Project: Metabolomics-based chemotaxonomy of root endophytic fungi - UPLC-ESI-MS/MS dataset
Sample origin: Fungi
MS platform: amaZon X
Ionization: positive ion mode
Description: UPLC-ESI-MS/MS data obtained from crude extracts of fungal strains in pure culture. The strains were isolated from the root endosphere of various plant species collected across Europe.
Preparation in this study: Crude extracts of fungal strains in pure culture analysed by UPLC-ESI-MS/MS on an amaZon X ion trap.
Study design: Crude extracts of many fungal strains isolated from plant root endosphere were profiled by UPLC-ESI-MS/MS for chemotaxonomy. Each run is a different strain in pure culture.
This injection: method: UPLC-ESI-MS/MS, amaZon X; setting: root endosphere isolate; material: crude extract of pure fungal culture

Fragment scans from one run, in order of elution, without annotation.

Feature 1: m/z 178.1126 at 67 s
151.0525[30] | 157.8343[65] | 158.9356[999] | 159.9292[40] | 161.0827[125]

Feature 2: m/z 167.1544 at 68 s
111.9525[187] | 119.0843[259] | 119.9285[60] | 121.1076[329] | 123.0794[36] | 125.0313[999] | 146.8958[288] | 149.0221[153] | 149.9907[272]

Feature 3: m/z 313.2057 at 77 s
122.9946[579] | 133.1106[554] | 137.0786[705] | 145.0779[585] | 159.0013[440] | 219.2297[553] | 231.1156[665] | 237.0895[430] | 239.1743[723] | 251.0885[429] | 251.9595[564] | 255.3200[594] | 257.1378[870] | 265.9038[999] | 268.2093[416] | 271.0396[682] | 271.9004[443] | 281.1158[415] | 282.1090[709] | 293.0513[397] | 294.0462[924] | 295.2496[918]

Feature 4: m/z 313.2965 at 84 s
109.0688[755] | 125.0540[258] | 133.0600[444] | 145.1633[318] | 146.0575[208] | 149.1265[226] | 151.0149[497] | 165.1503[285] | 195.0459[225] | 211.9895[204] | 218.8972[269] | 237.1252[999] | 238.9520[223] | 240.2558[579] | 254.0848[210] | 257.1761[903] | 258.2261[215] | 265.9722[399] | 291.8256[231] | 294.9751[207] | 295.2217[193] | 295.8978[248]

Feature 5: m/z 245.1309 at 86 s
120.0983[999] | 133.1156[60] | 147.0078[59] | 167.1469[81] | 169.0841[38] | 175.0658[46] | 186.1287[232] | 187.1468[31] | 188.1778[63] | 189.1461[34] | 200.1776[40] | 209.1156[85] | 215.1384[294] | 215.9923[115] | 217.1367[696] | 221.8446[56] | 223.1694[121] | 224.9288[223] | 225.8941[133] | 227.1591[89] | 227.9723[72] | 229.2717[62]

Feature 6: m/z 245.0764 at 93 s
109.0523[53] | 117.0844[86] | 120.1116[999] | 131.0678[183] | 137.8969[103] | 147.0419[108] | 153.1783[48] | 161.0374[49] | 175.9900[62] | 186.1503[318] | 187.1152[184] | 197.0532[133] | 202.0394[54] | 203.0220[87] | 211.0529[93] | 213.1155[69] | 215.0356[123] | 217.0369[980] | 225.1618[205] | 225.9985[52] | 227.1709[161] | 228.9589[61]

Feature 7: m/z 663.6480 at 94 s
406.0898[38] | 495.2429[281] | 496.1682[149] | 496.3216[46] | 497.3164[43] | 545.0842[36] | 551.2717[871] | 552.2327[289] | 553.3192[95] | 569.0858[43] | 585.1512[44] | 607.3019[999] | 607.5956[55] | 608.3217[269] | 609.2982[42] | 615.8214[44] | 616.9807[46] | 645.1346[31]

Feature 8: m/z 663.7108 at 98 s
308.0534[51] | 334.0863[46] | 495.2943[119] | 496.2136[128] | 497.1279[48] | 504.0843[33] | 549.3268[37] | 551.2649[756] | 552.2759[229] | 553.3412[33] | 601.7051[34] | 602.5868[34] | 606.8398[44] | 607.3353[999] | 607.9364[38] | 608.3079[228] | 608.6582[36] | 615.9150[46] | 618.9213[36] | 628.0381[43]

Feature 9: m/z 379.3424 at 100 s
155.0483[255] | 157.9590[261] | 159.0086[279] | 171.0484[454] | 198.0215[328] | 213.1649[649] | 250.9798[381] | 251.1699[349] | 252.2223[258] | 253.1627[939] | 255.0495[269] | 265.2350[275] | 295.2605[999] | 309.0884[622] | 332.0630[493] | 334.0490[680] | 335.9893[420] | 338.9911[265] | 357.1093[271] | 359.9539[316] | 360.1960[540] | 361.2563[586]

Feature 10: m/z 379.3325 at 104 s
157.1445[553] | 159.0580[401] | 171.0055[381] | 195.0285[330] | 197.0834[546] | 225.1282[371] | 229.1613[340] | 251.1220[649] | 252.1009[317] | 253.0468[591] | 253.2055[441] | 267.1156[326] | 293.1537[399] | 295.1833[459] | 325.2721[317] | 332.1163[650] | 334.0446[999] | 350.3053[348] | 355.8141[325] | 360.3332[351] | 362.1395[683] | 364.7403[437]

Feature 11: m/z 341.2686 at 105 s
109.1238[267] | 111.1166[292] | 122.9083[377] | 123.1086[330] | 137.0219[278] | 143.1468[281] | 149.1597[419] | 175.9594[350] | 213.1160[478] | 228.2719[248] | 242.0843[280] | 247.0937[301] | 265.1496[490] | 265.8441[297] | 266.2379[243] | 280.1810[266] | 283.2776[999] | 285.2456[697] | 299.9050[320] | 318.7220[328] | 319.8058[320] | 323.1649[307]

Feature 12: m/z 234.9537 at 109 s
104.8970[178] | 138.9937[162] | 144.0191[169] | 147.0191[249] | 151.0120[373] | 159.0488[966] | 161.0859[312] | 174.0296[235] | 174.8353[339] | 175.9838[284] | 179.0906[154] | 185.1190[551] | 187.9718[158] | 189.0992[706] | 191.1400[999] | 193.0778[160] | 203.0642[702] | 207.0743[644] | 211.8883[236] | 215.0358[180] | 215.9370[127] | 216.9354[140]

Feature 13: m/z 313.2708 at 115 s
101.1369[404] | 109.0932[602] | 133.0067[999] | 137.0805[375] | 145.0453[651] | 181.1917[367] | 187.1471[324] | 239.2660[393] | 251.1114[303] | 251.9530[279] | 253.0704[235] | 256.1161[228] | 257.1049[507] | 266.0840[333] | 269.1075[230] | 269.9953[382] | 285.1558[216] | 288.8969[236] | 293.1594[535] | 293.9432[240] | 295.0074[494] | 311.1158[319]

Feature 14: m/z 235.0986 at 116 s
105.0543[200] | 120.0820[138] | 130.9994[137] | 142.1006[235] | 144.1275[170] | 147.1356[654] | 157.0999[417] | 159.0570[712] | 163.0751[445] | 173.0219[216] | 175.0554[723] | 176.0684[579] | 179.0251[301] | 181.0840[206] | 188.9991[918] | 191.0877[999] | 203.0033[545] | 207.0300[645] | 211.8547[194] | 215.1480[294] | 216.0801[215] | 217.0771[539]

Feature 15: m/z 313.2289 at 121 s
113.0702[534] | 123.0900[633] | 125.0264[451] | 130.9279[442] | 133.0406[345] | 145.0522[546] | 150.9748[341] | 163.1372[333] | 187.2093[382] | 201.0557[410] | 219.0551[642] | 222.9593[327] | 237.1824[464] | 257.2619[862] | 261.1469[474] | 265.0129[356] | 271.9568[307] | 285.1449[429] | 293.0874[639] | 294.2737[410] | 295.1256[999] | 296.7951[727]

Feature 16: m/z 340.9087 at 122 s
114.1157[224] | 135.0871[249] | 137.1665[721] | 179.2072[270] | 198.8968[243] | 227.1155[240] | 228.2377[331] | 247.2330[482] | 263.0844[251] | 265.2678[999] | 279.0507[276] | 281.9390[292] | 285.2463[205] | 286.3035[228] | 298.9590[441] | 299.8048[303] | 311.2111[344] | 312.9286[277] | 319.1136[326] | 320.9952[356] | 321.9113[384] | 322.2627[477]

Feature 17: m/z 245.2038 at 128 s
102.9693[63] | 120.0670[999] | 130.0835[51] | 146.8967[90] | 147.0942[43] | 161.0842[43] | 172.1155[43] | 179.0215[66] | 182.9279[48] | 185.0579[134] | 197.1356[172] | 198.0234[74] | 199.1517[261] | 200.0221[54] | 208.9856[92] | 215.0647[175] | 217.0598[676] | 218.1462[71] | 226.9939[48] | 227.9777[80] | 239.7428[81] | 243.2406[50]

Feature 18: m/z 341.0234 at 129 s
109.0678[367] | 111.0846[377] | 143.1436[356] | 153.1466[508] | 172.1785[490] | 193.1470[307] | 206.9933[329] | 228.2407[347] | 243.1469[441] | 249.2410[437] | 265.1217[396] | 266.0344[783] | 285.1840[667] | 312.1029[598] | 313.9139[301] | 315.6833[359] | 320.3107[401] | 321.8668[473] | 322.2026[999] | 323.3349[363] | 324.7660[333] | 324.9782[331]

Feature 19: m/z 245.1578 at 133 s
118.0527[65] | 119.0309[159] | 120.0548[999] | 136.1147[64] | 152.1080[81] | 167.0529[101] | 175.0950[164] | 185.0623[132] | 186.2153[112] | 188.8712[103] | 189.1207[65] | 199.0531[74] | 203.8654[74] | 205.1787[65] | 210.9648[72] | 215.1098[57] | 217.0642[608] | 220.9594[58] | 225.0278[138] | 225.8655[97] | 227.0532[162] | 232.8031[69]

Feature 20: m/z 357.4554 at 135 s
133.0666[999] | 134.0351[133] | 145.0712[867] | 151.0405[164] | 195.0644[143] | 206.9955[463] | 215.0826[178] | 223.0844[196] | 247.1179[352] | 250.9710[507] | 269.0826[243] | 270.0793[161] | 275.7207[285] | 295.1512[180] | 313.0412[179] | 318.8029[130] | 320.0220[131] | 337.9297[181] | 338.2101[206] | 339.2345[402] | 340.0378[156] | 342.9387[129]

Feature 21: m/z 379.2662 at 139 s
131.1115[160] | 147.1614[202] | 157.0682[130] | 159.0799[233] | 171.1007[209] | 172.0930[197] | 195.1287[149] | 239.1718[155] | 251.1892[409] | 252.1502[413] | 253.1389[507] | 258.0274[129] | 267.0743[316] | 293.2165[268] | 307.1571[137] | 318.8614[182] | 331.3662[187] | 334.1010[999] | 349.2719[246] | 359.9042[214] | 362.0378[156] | 363.0456[154]

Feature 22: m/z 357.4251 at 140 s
133.0509[999] | 145.0707[801] | 163.1338[292] | 177.0968[151] | 185.0843[141] | 207.0714[221] | 215.1159[132] | 238.1467[207] | 242.9599[161] | 247.1818[257] | 251.0538[285] | 265.1265[139] | 268.0214[162] | 269.0555[148] | 283.2015[398] | 284.2410[205] | 295.9061[158] | 298.1620[144] | 327.0936[173] | 338.2083[232] | 339.1807[522] | 348.6799[155]

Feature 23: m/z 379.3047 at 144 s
147.0260[416] | 159.1281[347] | 171.1123[286] | 197.0920[285] | 199.0882[272] | 211.0329[299] | 225.1427[252] | 229.0076[273] | 251.0807[712] | 251.2276[250] | 252.1001[911] | 253.1650[999] | 274.9664[345] | 283.2719[308] | 295.3133[399] | 323.1147[393] | 334.0972[624] | 342.0942[419] | 356.8109[295] | 360.1124[329] | 361.4235[272] | 364.1233[262]

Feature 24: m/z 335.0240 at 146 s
181.9593[255] | 193.0298[425] | 227.8031[182] | 237.9563[360] | 241.9592[286] | 244.8344[189] | 264.8969[203] | 276.0046[284] | 278.1782[263] | 285.0765[211] | 289.2963[271] | 291.1676[400] | 293.8528[193] | 304.0227[192] | 313.1324[234] | 315.1454[999] | 315.9681[214] | 317.0047[536] | 317.1569[227] | 318.0148[210] | 328.9905[251] | 331.7662[230]

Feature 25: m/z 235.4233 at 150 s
129.0842[73] | 131.0277[126] | 136.0842[73] | 138.9332[64] | 144.0956[123] | 149.0587[103] | 157.0528[166] | 159.1122[292] | 160.0214[67] | 160.8967[72] | 161.1209[60] | 161.9904[98] | 170.1156[129] | 175.0801[574] | 179.0410[106] | 185.0890[242] | 189.0441[387] | 191.1323[512] | 203.0527[169] | 207.1117[266] | 211.9282[80] | 216.9467[999]

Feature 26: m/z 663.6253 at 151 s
495.2267[254] | 496.3803[153] | 497.3380[54] | 534.1783[31] | 551.3047[831] | 552.2668[345] | 553.1887[75] | 577.1688[42] | 601.7260[30] | 607.3210[999] | 607.7546[65] | 608.3294[343] | 616.0272[30] | 616.8670[33]

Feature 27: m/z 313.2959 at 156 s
109.0899[861] | 119.0410[345] | 123.1486[309] | 133.1504[502] | 137.0602[314] | 145.0198[573] | 163.0163[276] | 172.1676[787] | 189.0605[390] | 195.0415[290] | 215.1782[338] | 219.1793[275] | 239.0096[635] | 241.1703[333] | 257.2220[861] | 266.0514[999] | 270.1157[724] | 294.0838[356] | 295.0829[736] | 295.3432[437] | 297.0164[365] | 308.8342[322]

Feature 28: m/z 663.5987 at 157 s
333.2020[45] | 419.0477[40] | 489.0845[32] | 495.2252[217] | 496.2045[189] | 496.3681[51] | 551.2547[705] | 551.7490[61] | 552.2814[322] | 553.2198[35] | 598.9773[36] | 601.8610[68] | 607.3152[999] | 607.6390[41] | 608.2635[155] | 616.9432[31] | 645.0576[65] | 645.8204[45] | 646.7805[33]

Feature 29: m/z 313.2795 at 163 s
109.0749[306] | 133.0254[343] | 137.1249[214] | 145.0314[999] | 149.1703[259] | 151.0750[308] | 162.8988[256] | 177.0397[233] | 189.0531[223] | 207.1344[301] | 215.1780[269] | 239.1200[535] | 254.1497[279] | 257.2839[358] | 267.9025[293] | 268.1440[310] | 269.0600[272] | 279.0602[233] | 294.2185[375] | 295.0916[569] | 296.0874[464] | 296.2909[231]

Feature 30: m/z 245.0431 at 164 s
109.0813[100] | 120.0404[999] | 123.1668[134] | 124.0217[81] | 125.0207[71] | 169.0842[107] | 172.0842[60] | 172.9744[89] | 180.9546[90] | 183.0529[176] | 184.1677[104] | 186.2355[306] | 187.0962[122] | 189.1424[101] | 198.0532[80] | 201.1714[195] | 215.1085[733] | 217.0485[793] | 225.0050[101] | 227.2106[91] | 229.0446[147] | 243.0014[71]

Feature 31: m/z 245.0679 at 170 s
120.0003[999] | 134.0521[64] | 139.0530[78] | 149.0632[115] | 157.9905[56] | 161.0846[142] | 165.1152[61] | 168.9281[66] | 171.0530[96] | 172.0580[101] | 173.0532[53] | 175.0315[151] | 182.9765[61] | 186.2327[194] | 186.9904[48] | 189.0838[51] | 210.8656[56] | 215.0839[371] | 217.0733[692] | 225.0135[179] | 226.2603[73] | 227.0759[117]

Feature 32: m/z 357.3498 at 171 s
103.0174[141] | 133.1024[999] | 145.0302[619] | 146.0951[102] | 163.0385[256] | 167.0291[131] | 176.9949[191] | 194.9992[82] | 207.0342[221] | 251.0621[313] | 265.1543[120] | 266.2008[196] | 269.0403[232] | 282.1612[95] | 297.9642[87] | 311.1763[93] | 313.0729[80] | 314.2760[85] | 328.2196[146] | 336.1266[97] | 339.1617[505] | 355.3118[87]

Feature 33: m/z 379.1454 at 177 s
137.0844[297] | 173.1294[361] | 185.0517[324] | 195.0339[317] | 197.0607[384] | 199.0843[393] | 229.0380[329] | 250.0032[411] | 251.1985[426] | 252.1860[359] | 253.2908[624] | 255.1022[461] | 266.9905[332] | 285.9480[553] | 289.8691[377] | 293.1397[554] | 309.1796[660] | 331.1164[365] | 334.0796[999] | 338.2433[768] | 360.0608[968] | 362.0972[511]

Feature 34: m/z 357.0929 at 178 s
133.0799[999] | 134.1276[254] | 145.0488[569] | 177.0326[339] | 189.0635[214] | 195.1309[124] | 207.0446[407] | 251.1144[285] | 263.1472[106] | 265.1188[849] | 266.0547[128] | 267.0915[102] | 269.0698[277] | 295.1017[404] | 309.9068[107] | 313.1227[218] | 327.1103[401] | 328.2638[215] | 337.0813[175] | 338.1214[229] | 339.0948[230] | 339.3140[107]

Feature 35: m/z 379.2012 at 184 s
133.0260[469] | 190.8344[552] | 197.0158[456] | 199.0356[455] | 205.0531[490] | 251.1304[641] | 252.0549[766] | 253.1180[646] | 267.2088[772] | 293.1933[607] | 307.8654[437] | 333.9908[839] | 335.1653[484] | 342.0227[448] | 343.9598[456] | 357.0407[441] | 360.1385[638] | 361.2062[999] | 361.9617[742] | 367.0773[443] | 367.2487[492] | 376.0453[443]

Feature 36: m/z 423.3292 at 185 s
222.9394[452] | 305.1316[345] | 340.1445[290] | 346.0218[268] | 359.7411[284] | 376.1093[268] | 377.9370[363] | 378.1677[376] | 387.9981[362] | 393.1161[339] | 400.2935[259] | 401.9294[368] | 403.7001[401] | 403.9839[428] | 404.8036[384] | 405.0437[999] | 405.1877[260] | 405.9153[360] | 406.1121[231] | 406.8295[429] | 414.9344[481] | 419.1332[273]

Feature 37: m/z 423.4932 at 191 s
163.0677[391] | 278.8030[436] | 285.0990[390] | 328.0843[406] | 330.1656[515] | 358.0854[940] | 360.9304[421] | 361.9973[608] | 378.0923[421] | 378.9896[999] | 379.1919[585] | 401.0839[644] | 403.1791[623] | 404.0617[999] | 404.9173[581] | 405.1458[489] | 405.9778[516] | 406.2043[458] | 412.3459[526] | 413.9597[425] | 414.4366[542] | 421.1564[460]

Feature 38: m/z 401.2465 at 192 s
133.0600[889] | 145.0701[431] | 162.9711[207] | 177.0653[584] | 189.0063[394] | 195.0492[323] | 207.0647[657] | 215.0281[190] | 239.0563[131] | 250.8673[141] | 251.1109[315] | 269.0159[157] | 283.0199[153] | 295.1167[195] | 310.1732[132] | 313.1619[579] | 339.1912[169] | 355.9956[121] | 357.2378[439] | 381.9480[999] | 383.0316[448] | 391.4565[117]

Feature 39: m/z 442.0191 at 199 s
356.1445[39] | 405.9989[119] | 406.9809[41] | 422.0519[56] | 423.9563[999] | 424.9843[211]

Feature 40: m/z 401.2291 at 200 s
133.0570[999] | 145.0203[455] | 151.0689[118] | 171.0723[153] | 177.0415[581] | 189.0152[254] | 195.0901[387] | 207.0317[443] | 215.0905[181] | 221.1177[113] | 239.0914[173] | 251.0724[550] | 252.1450[106] | 295.2122[241] | 309.0900[110] | 313.1057[774] | 316.9918[173] | 327.3349[103] | 339.1517[152] | 357.1099[505] | 381.9687[862] | 383.0813[374]

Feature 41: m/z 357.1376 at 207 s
101.0201[44] | 133.0824[999] | 134.1676[56] | 145.0799[580] | 151.1443[65] | 163.0406[101] | 171.0708[75] | 177.0126[181] | 189.0957[228] | 195.0786[119] | 207.0334[287] | 215.1007[135] | 239.1069[50] | 251.1143[406] | 263.1789[60] | 269.1027[200] | 295.1924[259] | 313.1207[431] | 327.1515[465] | 328.1357[148] | 337.1425[88] | 339.1291[154]

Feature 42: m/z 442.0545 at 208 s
261.8369[410] | 314.9982[331] | 352.0972[346] | 369.0206[519] | 370.8037[340] | 378.0164[340] | 387.0335[641] | 394.9868[334] | 395.9218[636] | 396.7115[333] | 398.1146[999] | 402.8614[394] | 405.1534[821] | 407.1079[798] | 412.0596[388] | 413.7228[438] | 414.0686[592] | 422.0040[982] | 423.1310[994] | 424.1061[495] | 424.9269[555] | 425.4357[515]

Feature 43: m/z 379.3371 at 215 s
189.1781[314] | 193.9592[461] | 251.0954[157] | 253.0944[221] | 265.2717[147] | 279.0217[244] | 294.9907[237] | 296.1231[267] | 307.0529[281] | 312.7786[165] | 313.0262[149] | 315.0298[202] | 334.1481[264] | 335.0990[437] | 339.0222[313] | 343.1407[536] | 350.2407[155] | 356.3675[145] | 359.1384[650] | 360.1015[999] | 361.1477[324] | 362.0059[156]

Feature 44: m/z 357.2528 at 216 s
119.0533[72] | 133.0986[999] | 134.0311[41] | 145.0613[619] | 151.0270[80] | 163.0282[189] | 171.0296[112] | 177.0449[171] | 189.0414[303] | 195.0286[224] | 207.0805[354] | 215.0792[113] | 251.1251[480] | 269.1766[227] | 283.0857[51] | 295.1256[137] | 296.0913[34] | 313.1096[308] | 314.1084[35] | 327.1576[81] | 339.1996[129]

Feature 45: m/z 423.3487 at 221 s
273.1874[225] | 302.9597[139] | 309.9596[142] | 315.1871[175] | 322.9281[167] | 335.1468[160] | 340.2719[223] | 349.9285[158] | 358.0528[221] | 362.1360[270] | 376.0935[549] | 377.8972[390] | 379.0982[999] | 379.2440[534] | 380.1309[316] | 380.9597[264] | 402.0218[709] | 403.8781[266] | 404.0785[303] | 404.8135[194] | 405.1521[695] | 407.1455[257]

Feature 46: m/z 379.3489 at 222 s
133.1174[319] | 172.1158[297] | 195.0127[331] | 196.9901[392] | 232.9002[407] | 235.1155[472] | 239.0612[292] | 251.1741[405] | 272.9280[362] | 294.2095[289] | 307.0528[296] | 309.1205[539] | 334.1375[525] | 335.0854[787] | 359.0439[999] | 359.9692[303] | 360.9484[749] | 361.3676[500] | 362.1685[292] | 362.9276[270] | 364.0898[269] | 377.2721[315]

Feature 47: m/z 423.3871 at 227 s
166.1467[161] | 182.8966[146] | 244.1779[116] | 271.8069[116] | 273.1225[277] | 313.3038[346] | 361.1466[158] | 365.0526[76] | 371.9905[270] | 378.0499[110] | 379.1107[999] | 380.0862[133] | 385.9284[101] | 395.9922[172] | 400.8654[218] | 402.9900[173] | 404.1165[655] | 404.7406[107] | 405.0963[471] | 406.3031[211] | 407.0127[127] | 417.4035[136]

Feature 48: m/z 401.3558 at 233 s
133.0884[999] | 134.0746[72] | 145.0748[379] | 151.0552[54] | 171.0024[133] | 174.9131[57] | 177.0751[585] | 189.0245[234] | 195.0894[417] | 207.0472[188] | 215.0932[287] | 221.0435[67] | 225.1616[54] | 233.1022[64] | 239.0838[145] | 251.1033[468] | 295.1255[334] | 313.1076[422] | 314.1390[56] | 339.0750[98] | 357.1924[571] | 383.1546[90]

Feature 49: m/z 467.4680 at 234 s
170.9661[102] | 199.0843[150] | 217.1156[102] | 261.1719[95] | 273.0214[86] | 301.1155[108] | 305.2697[116] | 317.1341[237] | 334.9599[87] | 361.0926[110] | 362.1233[92] | 379.1517[186] | 379.9594[94] | 380.2193[78] | 406.1345[96] | 423.2309[999] | 424.1001[158] | 428.0864[204] | 447.1795[469] | 447.9047[94] | 448.3007[517] | 449.1622[398]

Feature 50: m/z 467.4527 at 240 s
155.0218[68] | 289.0527[84] | 300.0533[177] | 303.0576[143] | 317.0972[88] | 361.0464[87] | 373.0218[148] | 373.7093[51] | 375.1156[244] | 378.9906[97] | 379.3300[111] | 403.9777[112] | 405.1428[265] | 405.3029[189] | 423.1501[999] | 424.2566[146] | 433.0545[85] | 440.7438[56] | 443.7095[119] | 444.0014[50] | 449.2528[223] | 450.1886[93]

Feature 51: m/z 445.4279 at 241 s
133.0570[999] | 145.0367[430] | 162.9361[127] | 171.0376[161] | 177.0558[570] | 189.0393[447] | 195.0031[248] | 207.0473[298] | 215.0514[337] | 221.0492[257] | 239.1267[308] | 251.0877[407] | 283.1269[195] | 295.1253[519] | 313.1827[139] | 339.1197[313] | 357.1529[740] | 358.0905[104] | 383.2069[104] | 401.1793[673] | 402.1854[205] | 427.2377[101]

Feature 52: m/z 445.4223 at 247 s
133.0475[994] | 145.0861[611] | 163.0660[134] | 171.0816[164] | 177.0500[999] | 189.0838[496] | 195.0381[384] | 207.0019[265] | 215.0781[597] | 221.0565[158] | 239.0474[485] | 251.1039[643] | 283.2596[135] | 295.1008[638] | 296.0628[140] | 339.1015[546] | 357.1087[471] | 358.0512[152] | 383.0796[136] | 401.1410[705] | 402.2371[132] | 427.0950[273]

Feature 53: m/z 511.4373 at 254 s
216.9594[67] | 259.2091[79] | 260.9997[309] | 270.9282[140] | 279.1488[201] | 317.1398[309] | 335.3162[279] | 379.0757[78] | 419.2714[97] | 423.1773[224] | 448.9587[36] | 450.2755[175] | 454.8339[61] | 467.1814[999] | 493.2406[110]

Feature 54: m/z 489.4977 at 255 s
145.0637[315] | 177.0736[999] | 189.0222[632] | 195.0852[257] | 207.0854[242] | 215.0538[514] | 216.0790[207] | 221.0129[183] | 239.0826[579] | 251.0529[149] | 259.0581[124] | 265.0057[131] | 283.2005[281] | 295.1387[866] | 313.1035[251] | 339.1253[341] | 383.1071[131] | 401.1894[609] | 427.1395[140] | 444.5259[131] | 445.1755[544] | 471.1599[201]

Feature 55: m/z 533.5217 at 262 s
177.0724[811] | 189.0089[426] | 195.0435[278] | 215.1256[532] | 221.0254[285] | 232.9998[218] | 238.9908[231] | 251.1025[565] | 257.0137[300] | 260.0441[164] | 265.0258[216] | 283.1134[382] | 295.1534[786] | 339.0884[315] | 383.1351[446] | 401.1896[297] | 426.9534[172] | 445.2296[999] | 471.0749[199] | 489.2099[846] | 490.2097[198] | 515.0580[272]

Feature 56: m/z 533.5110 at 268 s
176.8323[285] | 177.0866[365] | 181.9907[192] | 189.0696[545] | 196.1292[177] | 215.0616[776] | 218.8665[147] | 221.0847[494] | 232.7750[178] | 239.0747[217] | 251.0762[240] | 259.1339[263] | 283.0862[495] | 295.1273[421] | 339.1209[345] | 383.1483[622] | 427.2144[538] | 445.1995[735] | 489.1874[999] | 490.2095[180] | 514.9403[196] | 515.1089[251]

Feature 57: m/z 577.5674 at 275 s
171.0475[241] | 177.0094[787] | 189.0815[310] | 195.0369[204] | 215.0459[480] | 221.0745[260] | 232.8486[224] | 239.0693[486] | 251.1417[177] | 283.1165[645] | 303.1411[179] | 327.2425[458] | 339.1447[450] | 357.1527[247] | 383.1714[234] | 415.0374[176] | 427.2342[204] | 445.3045[175] | 489.2262[867] | 533.2413[999] | 534.2306[224] | 559.2055[488]

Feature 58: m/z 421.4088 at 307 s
133.0815[979] | 144.9961[371] | 148.1296[259] | 170.0577[216] | 177.0595[999] | 192.0164[491] | 195.0401[413] | 214.0802[660] | 221.0687[235] | 236.0489[616] | 239.0738[292] | 258.0716[645] | 280.1801[519] | 283.0825[235] | 327.2095[519] | 339.1289[344] | 371.1501[430] | 377.1519[520] | 383.2322[540] | 399.1917[481] | 407.1505[279] | 411.0974[226]

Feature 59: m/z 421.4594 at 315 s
133.0509[168] | 145.0514[75] | 177.0145[74] | 192.1211[47] | 236.0900[122] | 239.0832[40] | 257.0204[41] | 259.0395[39] | 283.1122[40] | 327.1229[72] | 358.0459[101] | 360.0814[999] | 361.1005[150] | 371.1201[73] | 377.1949[97] | 399.1978[47] | 402.1768[75] | 403.1749[161] | 404.0549[305] | 405.1286[88] | 407.0521[221] | 411.2019[72]

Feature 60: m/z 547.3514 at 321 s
461.0629[102] | 483.1566[38] | 485.0789[999] | 486.0732[294] | 487.1269[31] | 503.0435[219] | 511.0713[56] | 529.0142[443] | 530.0229[158] | 531.0377[47]

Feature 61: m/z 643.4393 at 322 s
450.9641[689] | 452.0043[716] | 467.0227[269] | 468.1483[249] | 468.4221[402] | 476.0585[204] | 483.9935[201] | 484.2362[362] | 488.9301[244] | 504.5843[211] | 505.1783[216] | 512.2610[204] | 521.2275[278] | 537.1919[258] | 554.9889[253] | 555.2365[265] | 558.8690[201] | 594.9927[340] | 599.2080[763] | 612.9027[560] | 625.0132[569] | 626.9852[999]

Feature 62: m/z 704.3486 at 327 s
493.0124[48] | 513.0722[157] | 514.1212[34] | 528.0304[30] | 529.0587[920] | 530.0540[358] | 531.0472[999] | 532.0640[292] | 533.1159[84]

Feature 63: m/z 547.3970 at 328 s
399.1571[35] | 457.1001[43] | 459.1039[35] | 483.1709[147] | 485.0817[999] | 486.0922[264] | 503.1127[163] | 504.0965[43] | 511.0598[53] | 528.0076[43] | 529.0386[418] | 530.0451[127] | 531.1917[198] | 531.7305[80] | 539.8055[36]
